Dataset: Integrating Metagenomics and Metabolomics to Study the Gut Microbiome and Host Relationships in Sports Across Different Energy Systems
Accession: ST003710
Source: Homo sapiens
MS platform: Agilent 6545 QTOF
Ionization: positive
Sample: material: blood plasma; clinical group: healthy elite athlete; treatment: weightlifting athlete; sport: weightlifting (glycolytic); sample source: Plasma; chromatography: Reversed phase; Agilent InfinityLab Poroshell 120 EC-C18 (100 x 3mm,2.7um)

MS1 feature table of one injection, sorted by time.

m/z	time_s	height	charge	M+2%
629.380	1049	2.4e3	-	-
1055.297	1049	2.3e3	-	-
850.607	1049	1.8e3	-	-
928.333	1050	2.0e3	-	-
767.705	1050	1.7e3	-	-
754.655	1050	1.4e3	-	-
777.234	1051	7.7e3	-	-
778.232	1051	6.9e3	1	-
149.132	1051	6.8e3	-	-
431.353	1051	6.2e3	-	-
515.414	1051	6.0e3	-	-
57.070	1051	5.9e3	-	-
532.441	1051	3.7e3	-	-
81.070	1051	2.8e3	-	-
71.086	1051	2.8e3	-	-
212.238	1051	2.4e3	-	-
778.690	1051	2.0e3	-	-
927.330	1051	1.9e3	-	-
121.072	1051	1.8e3	-	-
796.736	1051	1.8e3	-	-
823.756	1051	1.6e3	-	-
901.806	1051	1.6e3	-	-
100.076	1052	8.7e3	-	-
135.117	1052	8.0e3	-	-
107.086	1052	8.0e3	-	-
111.117	1052	8.0e3	-	-
111.081	1052	6.6e3	-	-
1000.787	1052	6.5e3	1	31
95.086	1052	6.3e3	-	-
123.117	1052	5.4e3	-	-
139.112	1052	5.3e3	-	-
55.055	1052	4.9e3	-	-
83.086	1052	4.7e3	-	-
163.149	1052	4.5e3	-	-
537.396	1052	3.8e3	-	-
125.097	1052	3.8e3	-	-
685.437	1052	3.8e3	-	-
656.513	1052	3.0e3	-	-
195.175	1052	2.2e3	-	-
304.334	1052	2.2e3	-	-
599.463	1052	2.1e3	-	-
1056.296	1052	1.9e3	-	-
446.120	1052	1.6e3	-	-
398.342	1053	2.9e3	-	-
447.346	1053	2.7e3	-	-
265.252	1053	2.5e3	-	-
815.580	1053	1.6e3	-	-
829.611	1053	1.6e3	-	-
973.468	1054	3.4e3	-	-
850.785	1054	3.0e3	-	-
535.473	1054	2.0e3	-	-
399.251	1055	2.0e3	-	-
628.376	1056	4.9e3	-	-
682.635	1056	3.6e3	-	-
904.537	1056	2.4e3	-	-
898.461	1056	1.8e3	-	-
801.679	1056	1.6e3	-	-
993.253	1056	1.6e3	-	-
826.594	1056	1.6e3	-	-
972.466	1057	4.6e3	-	-
799.668	1057	4.6e3	-	-
755.542	1057	2.7e3	-	-
976.496	1057	2.1e3	-	-
884.667	1057	2.0e3	-	-
902.479	1057	1.7e3	-	-
512.418	1057	1.4e3	-	-
476.330	1058	8.8e3	-	-
746.597	1058	8.7e3	-	-
347.178	1058	4.6e3	-	-
754.573	1058	3.4e3	-	-
974.478	1058	2.3e3	-	-
748.531	1058	2.2e3	-	-
618.479	1058	2.2e3	-	-
741.557	1058	1.4e3	-	-
846.637	1058	1.4e3	-	-
755.608	1059	2.3e3	-	-
858.597	1059	2.3e3	-	-
871.605	1060	3.7e3	-	-
591.430	1060	2.8e3	-	-
703.510	1060	2.7e3	-	-
793.052	1060	2.7e3	-	-
922.464	1060	2.5e3	-	-
675.542	1060	1.7e3	-	-
722.542	1060	1.6e3	-	-
184.111	1060	1.4e3	-	-
579.499	1061	6.7e3	1	-
822.596	1061	3.6e3	-	-
834.654	1061	2.9e3	-	-
728.565	1061	2.7e3	-	-
598.512	1061	2.3e3	-	-
774.656	1061	2.3e3	-	-
830.616	1061	2.1e3	-	-
221.085	1062	5.2e3	-	-
872.540	1062	5.1e3	1	-
752.564	1062	4.3e3	-	-
920.456	1062	4.1e3	-	-
670.470	1062	2.8e3	-	-
297.083	1062	2.8e3	-	-
225.043	1062	2.5e3	-	-
207.032	1062	2.2e3	-	-
